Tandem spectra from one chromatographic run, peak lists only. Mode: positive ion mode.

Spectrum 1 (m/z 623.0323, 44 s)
289.9235 5
331.9382 6
351.9472 6
353.9439 4
393.9601 14
413.9663 10
415.9634 10
455.9812 15
457.9753 4
475.9877 16
477.9833 30
478.9828 4
540.0029 85
541.0084 7
558.0141 30
623.0322 100

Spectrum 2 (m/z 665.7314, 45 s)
113.0294 17
437.2027 23
457.1057 26
612.6979 37
613.1941 30
613.6978 15
621.7028 55
622.2023 45
634.7136 41
635.2128 32
635.7102 17
643.7186 69
644.2160 56
644.7236 19
656.7255 26
657.2244 23
657.7284 17
665.7297 100

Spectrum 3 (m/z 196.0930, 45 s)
70.0129 14
70.9053 5
84.0325 9
93.0237 5
103.0104 26
111.9420 5
120.0403 100
121.0437 6
129.9559 5
130.0482 11
132.9202 30
142.9178 6
147.0770 7
148.9379 4
150.9333 48
155.9401 12
168.9472 6
173.9535 11

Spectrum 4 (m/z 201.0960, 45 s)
71.9002 7
84.0322 5
98.9301 100
116.9448 61
130.0269 4
134.9589 35
152.9733 15

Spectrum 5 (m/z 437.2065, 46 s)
86.0483 13
110.0285 60
111.0314 4
156.0426 100
157.0458 9
437.2064 31

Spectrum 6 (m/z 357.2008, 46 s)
70.0127 14
84.0319 6
86.0486 7
110.0279 6
129.0624 7
130.0105 20
130.0478 5
141.0652 16
147.0408 56
147.0772 5
169.0625 4
183.1195 7
211.0826 13
227.0777 15
244.1072 100
245.1093 9
357.2012 6

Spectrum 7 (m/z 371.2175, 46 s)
83.9958 15
84.0317 36
86.0482 34
87.0527 5
110.0287 9
127.0477 12
129.0270 36
129.0627 46
130.0477 82
131.0495 7
147.0772 59
155.0488 9
169.1010 7
197.1002 100
198.1023 11
260.1763 8
270.1593 6
371.2170 62

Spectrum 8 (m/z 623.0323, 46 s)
289.9254 4
331.9388 7
351.9459 5
393.9601 19
413.9684 9
415.9642 8
455.9792 12
457.9747 4
475.9870 16
477.9833 30
540.0025 82
541.0063 7
558.0152 27
623.0322 100

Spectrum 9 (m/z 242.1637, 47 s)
84.0313 34
84.9911 17
86.0477 18
98.9312 29
110.0287 20
112.0329 23
112.9931 21
113.0654 51
116.9446 22
134.9590 11
141.0654 100
152.1071 33
169.0651 8
170.0748 17
180.1090 9
197.1368 34
225.1356 77
226.1397 11

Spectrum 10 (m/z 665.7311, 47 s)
437.2053 47
457.1074 23
612.6967 23
613.1929 28
613.6988 18
621.7026 49
622.2043 47
622.7075 22
634.7109 31
635.2091 46
635.7134 17
643.7173 64
644.2225 57
644.7247 20
656.7266 24
657.2294 26
657.7228 18
665.7325 100

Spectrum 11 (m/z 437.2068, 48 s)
86.0489 14
110.0288 61
156.0430 100
157.0454 7
391.1985 4
437.2076 29

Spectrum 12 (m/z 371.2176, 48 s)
70.0128 5
83.9955 21
84.0322 32
86.0483 40
110.0285 8
127.0469 15
129.0272 32
129.0637 37
130.0480 62
131.0511 5
147.0777 53
155.0481 10
169.1021 4
197.1008 100
198.1057 6
260.1758 8
305.0857 5
371.2171 76

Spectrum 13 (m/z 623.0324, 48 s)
289.9240 4
331.9391 8
351.9452 5
393.9594 14
413.9687 11
415.9624 11
455.9806 14
457.9752 4
475.9877 18
477.9834 32
540.0026 83
541.0046 9
558.0149 31
623.0320 100

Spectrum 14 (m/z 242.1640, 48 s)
84.0319 26
84.9929 10
86.0485 21
98.9307 24
110.0289 20
112.0335 24
112.9924 20
113.0653 47
114.0006 10
116.9445 20
141.0656 100
152.1095 41
169.0661 10
170.0728 21
197.1367 40
225.1352 85
226.1402 10
242.1645 10

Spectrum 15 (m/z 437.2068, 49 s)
86.0485 13
110.0287 60
111.0313 4
156.0426 100
157.0459 9
437.2069 29

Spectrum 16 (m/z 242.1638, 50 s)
84.0327 47
86.0486 21
98.9306 61
110.0287 48
112.0342 27
112.9927 22
113.0659 50
116.9449 38
134.9573 31
141.0663 87
152.1092 31
156.9945 13
169.0680 13
170.0740 25
197.1375 49
200.9886 16
225.1342 100
242.1626 18

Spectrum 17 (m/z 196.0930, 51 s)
70.0127 17
70.9062 5
84.0322 16
90.8998 4
98.9312 8
103.0101 31
111.9419 11
120.0405 100
121.0427 5
130.0471 8
132.9203 44
142.9165 9
147.0767 5
148.9360 4
150.9338 56
155.9400 20
168.9480 7
173.9540 21

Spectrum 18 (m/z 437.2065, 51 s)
86.0484 14
110.0291 61
156.0428 100
157.0450 8
437.2072 31

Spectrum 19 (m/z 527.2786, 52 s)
110.0279 7
115.0447 10
118.0461 10
126.0158 9
195.0840 8
198.0951 21
216.0714 8
226.0946 53
227.0970 11
313.1362 15
315.1519 15
323.1603 10
333.1639 9
413.1944 8
428.2102 12
430.2219 48
431.2218 13
527.2786 100

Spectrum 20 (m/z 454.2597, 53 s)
70.0130 12
129.0637 42
169.1015 6
215.1134 100
216.1159 15
222.0982 5
240.1123 15
254.1290 8
337.1734 5
454.2594 14

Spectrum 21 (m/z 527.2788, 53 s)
70.0136 8
101.0267 8
115.0448 10
126.0149 9
195.0844 10
198.0961 23
205.0910 8
226.0940 53
227.0950 11
313.1358 17
315.1501 17
323.1559 10
333.1621 9
413.1918 10
428.2066 16
430.2211 45
431.2254 9
527.2795 100

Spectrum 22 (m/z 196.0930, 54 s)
70.0132 14
84.0326 7
90.9004 7
91.0089 4
93.0239 6
98.0150 16
98.9306 6
103.0101 32
111.9413 5
120.0400 100
121.0434 6
130.0479 8
132.9200 44
142.9181 9
150.9339 47
155.9398 14
168.9479 4
173.9533 18

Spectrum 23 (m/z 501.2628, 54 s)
70.0128 23
129.0627 11
130.0125 14
143.0451 17
147.0409 53
171.0453 19
187.0792 85
188.0749 28
198.0596 77
199.0773 21
216.0718 43
227.0768 15
233.1047 31
242.0906 14
244.1068 100
296.1413 12
297.1389 21
403.2092 16

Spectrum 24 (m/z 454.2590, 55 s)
70.0128 9
84.0322 6
129.0635 37
169.1011 6
215.1137 100
216.1166 12
240.1112 12
254.1283 7
337.1716 6
454.2596 16

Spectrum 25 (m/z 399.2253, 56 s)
70.0125 5
83.9940 6
86.0485 18
110.0283 4
112.0438 8
115.0456 4
116.0298 21
127.0468 6
129.0273 12
133.0603 4
158.0592 48
159.0630 6
175.0877 28
197.1004 74
198.1032 10
271.1576 8
382.1973 6
399.2258 100

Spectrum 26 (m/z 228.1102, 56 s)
83.9958 17
84.0321 14
84.9915 28
86.0482 10
96.0347 14
112.9941 19
113.0654 51
141.0656 100
142.0697 6
169.0660 8
211.0815 21

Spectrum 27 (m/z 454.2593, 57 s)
70.0129 8
84.0323 5
129.0634 36
169.1013 6
215.1133 100
216.1162 12
240.1119 12
254.1283 8
337.1725 6
454.2590 15

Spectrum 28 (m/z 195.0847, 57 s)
70.0128 32
70.9058 4
72.8858 6
90.9010 6
98.0151 100
99.0178 9
103.0101 16
120.0406 32
121.0441 4
132.9204 20
142.9180 4
150.9338 24
195.0849 54

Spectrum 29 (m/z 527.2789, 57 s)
70.0133 10
115.0449 12
126.0148 13
195.0849 11
198.0960 23
226.0941 66
227.0955 13
313.1343 19
315.1498 26
316.1342 9
323.1580 10
333.1636 10
412.2107 9
413.1943 10
428.2043 11
430.2211 52
431.2258 14
527.2790 100

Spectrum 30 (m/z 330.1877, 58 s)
70.0130 23
86.0486 12
98.9307 5
116.9447 4
149.0246 26
183.1196 4
217.0926 100
218.0961 9

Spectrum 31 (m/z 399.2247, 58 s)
70.0128 6
83.9964 3
86.0484 16
112.0457 8
115.0452 7
116.0289 21
129.0271 15
155.0479 5
156.0781 3
158.0585 49
175.0880 28
197.1005 80
198.1022 10
225.0988 5
271.1581 7
357.2020 4
382.1972 5
399.2253 100

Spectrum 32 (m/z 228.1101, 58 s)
70.0143 7
84.0317 17
84.9915 30
86.0484 11
96.0356 10
110.0271 4
112.9919 16
113.0654 55
129.0640 7
141.0657 100
169.0652 10
183.0837 5
211.0815 22

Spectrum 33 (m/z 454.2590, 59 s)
70.0127 10
84.0321 6
129.0634 40
169.1015 5
215.1132 100
216.1170 11
240.1117 12
254.1280 7
337.1734 6
454.2586 13

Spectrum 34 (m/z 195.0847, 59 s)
70.0132 35
72.8860 6
84.0317 4
90.9019 5
91.0067 5
98.0145 100
103.0101 17
120.0399 35
121.0444 4
132.9204 22
142.9171 6
150.9335 25
168.9469 5
195.0842 56

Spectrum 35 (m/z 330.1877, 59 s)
70.0128 29
86.0484 12
98.9306 4
104.9907 5
149.0244 21
217.0928 100
218.0956 12

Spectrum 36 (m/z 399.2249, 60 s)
70.0122 5
83.9954 5
86.0484 19
112.0445 8
115.0451 6
116.0292 27
129.0274 14
130.0585 4
155.0459 5
158.0586 51
159.0598 5
175.0877 32
197.1006 68
198.1038 7
225.0990 7
271.1561 6
311.1914 4
399.2249 100

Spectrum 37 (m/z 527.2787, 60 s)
70.0129 11
115.0452 12
118.0450 8
126.0149 12
195.0845 10
198.0955 21
226.0939 62
227.0947 11
313.1340 19
315.1497 23
323.1550 16
333.1628 11
410.1926 9
413.1977 11
428.2071 9
430.2214 52
431.2217 13
527.2791 100

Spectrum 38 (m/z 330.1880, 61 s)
70.0130 31
86.0482 16
104.9915 5
149.0247 19
199.0804 5
217.0927 100
218.0957 11

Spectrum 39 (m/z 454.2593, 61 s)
70.0134 9
84.0325 6
129.0633 39
215.1134 100
216.1165 13
240.1117 13
254.1283 8
337.1725 7
454.2605 12

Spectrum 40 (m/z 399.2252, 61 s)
70.0128 8
83.9959 5
86.0485 22
112.0434 6
115.0462 11
116.0295 28
129.0272 15
129.0639 8
155.0480 6
156.0819 6
158.0582 56
175.0874 32
197.1011 93
198.1027 11
225.0991 6
271.1562 10
382.1982 7
399.2250 100

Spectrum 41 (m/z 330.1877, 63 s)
70.0132 30
86.0484 13
104.9898 4
149.0244 16
217.0930 100
218.0961 9

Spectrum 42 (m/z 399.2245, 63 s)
70.0126 13
83.9965 13
86.0494 13
110.0288 12
112.0465 10
115.0448 7
116.0297 34
129.0278 12
129.0623 10
155.0522 13
158.0572 54
175.0883 28
183.1185 12
197.1013 72
198.1034 14
226.0997 9
382.2000 15
399.2265 100

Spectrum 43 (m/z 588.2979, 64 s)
185.0264 7
187.0788 80
188.0811 7
198.0596 6
202.0548 56
257.1033 6
259.0825 11
268.0758 9
275.1187 7
285.1008 100
286.0883 17
303.1129 61
304.1133 11
356.1801 7
374.1913 6
384.1769 31
385.1767 9
402.1863 9

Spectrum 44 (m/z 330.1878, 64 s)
70.0131 31
86.0487 17
104.9894 5
149.0246 18
217.0931 100
218.0967 10

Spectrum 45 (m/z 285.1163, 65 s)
70.0132 4
82.0035 12
83.0115 6
110.0286 100
111.0322 8
120.0404 44
127.0473 4
166.0303 8
212.0912 33
213.0965 8
257.1195 14
268.0881 7
285.1170 31

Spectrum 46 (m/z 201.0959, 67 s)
71.9004 6
71.9937 5
86.0483 8
98.9304 100
99.0113 9
114.0007 4
114.0511 4
116.9444 61
127.0484 8
134.9589 34
152.9728 18
155.0467 17
176.9483 6

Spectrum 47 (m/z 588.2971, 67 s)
150.0424 9
187.0784 98
188.0818 13
202.0551 45
257.1010 10
259.0833 12
268.0736 14
275.1187 10
285.1010 100
286.0953 19
286.1537 8
303.1125 63
304.1122 18
339.1510 9
346.1390 9
384.1785 25
402.1886 14
558.0147 9

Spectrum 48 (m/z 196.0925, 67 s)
70.0130 23
84.0323 12
90.9017 6
93.0234 5
98.0146 27
103.0104 34
111.9432 6
120.0405 100
121.0430 10
129.9560 6
130.0468 10
132.9207 39
142.9189 9
148.9379 8
150.9336 52
155.9390 16
168.9483 7
173.9526 17

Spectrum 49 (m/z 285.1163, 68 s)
70.0135 8
82.0031 10
83.0114 10
103.0099 5
110.0285 100
111.0307 4
120.0404 30
127.0471 6
130.0266 6
166.0299 6
212.0915 28
229.1310 6
257.1186 11
268.0898 4
285.1152 21

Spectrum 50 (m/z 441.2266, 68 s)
70.0130 18
83.9958 6
86.0486 8
116.0286 23
131.0424 6
169.1018 100
170.1059 13
171.0443 5
197.1002 50
198.1022 7
201.0949 6
227.0784 52
228.0825 9
229.0938 10
230.0907 17
245.0907 5
326.1572 22
327.1600 6

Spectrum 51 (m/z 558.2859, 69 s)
70.0125 11
115.0448 16
173.0971 15
198.0962 25
201.0952 6
226.0610 7
226.0939 78
227.0404 7
227.0971 12
243.0868 21
244.0708 18
244.1069 5
245.0743 4
261.0977 23
341.1310 25
358.1603 100
359.1634 22

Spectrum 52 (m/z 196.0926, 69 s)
70.0128 21
70.9058 6
84.0325 6
98.0150 29
103.0106 33
111.9420 8
120.0400 100
121.0433 11
129.9562 7
130.0475 6
132.9207 51
142.9172 8
147.0785 6
148.9386 9
150.9344 57
155.9406 16
168.9464 7
173.9541 20

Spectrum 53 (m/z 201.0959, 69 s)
98.9301 100
99.0099 6
116.9446 61
127.0460 4
134.9587 39
152.9729 15
155.0479 10
194.9648 6

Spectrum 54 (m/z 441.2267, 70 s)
70.0131 22
83.9967 4
116.0295 27
169.1018 100
170.1051 12
181.0662 6
197.1004 44
198.1038 5
201.0952 8
209.0659 4
227.0784 60
228.0829 8
229.0945 8
230.0904 8
326.1567 21
327.1588 6
441.2253 5

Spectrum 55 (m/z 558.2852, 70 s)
70.0132 9
115.0460 12
173.0967 19
198.0957 16
226.0942 56
227.0980 8
243.0864 24
244.0717 19
261.0992 23
341.1324 23
342.1389 5
358.1601 100
359.1635 19

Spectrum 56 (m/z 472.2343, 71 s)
70.0133 27
83.9956 22
102.0099 42
155.0464 19
180.0821 64
181.0668 93
182.0671 18
183.0829 43
199.0788 32
208.0815 100
209.0657 65
227.0804 23
229.0939 74
338.1192 26
344.1676 23
355.1480 42
454.2231 79
455.2237 27

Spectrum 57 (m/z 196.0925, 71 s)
70.0128 16
70.9064 6
84.0321 14
90.9014 8
98.0146 19
98.9282 5
103.0104 29
111.9425 11
120.0402 100
121.0430 9
129.9565 7
130.0482 9
132.9201 36
142.9171 6
150.9341 49
155.9398 19
168.9485 8
173.9537 18

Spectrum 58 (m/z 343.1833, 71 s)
70.0134 45
86.0490 20
104.9905 21
110.0279 21
125.0313 27
127.0472 100
129.0645 15
155.0480 82
163.0436 26
171.0816 13
183.1198 23
229.1295 42
239.1158 60
240.1234 12
245.9705 11
267.1153 26
309.1287 61
310.1311 15

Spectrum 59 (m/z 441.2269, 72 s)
70.0128 17
116.0292 22
169.1016 100
170.1046 11
197.0999 46
198.1035 5
201.0961 5
209.0662 5
227.0787 49
228.0820 7
229.0931 5
326.1562 22

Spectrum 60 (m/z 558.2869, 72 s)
70.0125 4
115.0449 11
173.0970 21
198.0957 22
201.0972 5
226.0943 66
227.0429 8
227.0975 7
243.0863 19
244.0709 19
261.0983 16
262.1010 5
341.1326 20
358.1594 100
359.1631 18

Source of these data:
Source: Pseudomonas fluorescens
Mass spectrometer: impact HD
Sample: extract: methanol; medium: DSMZ medium 830; strain: DSM 106121; setting: growth temperature 30 C
Data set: Untargeted LC-MS/MS bacterial exometabolome
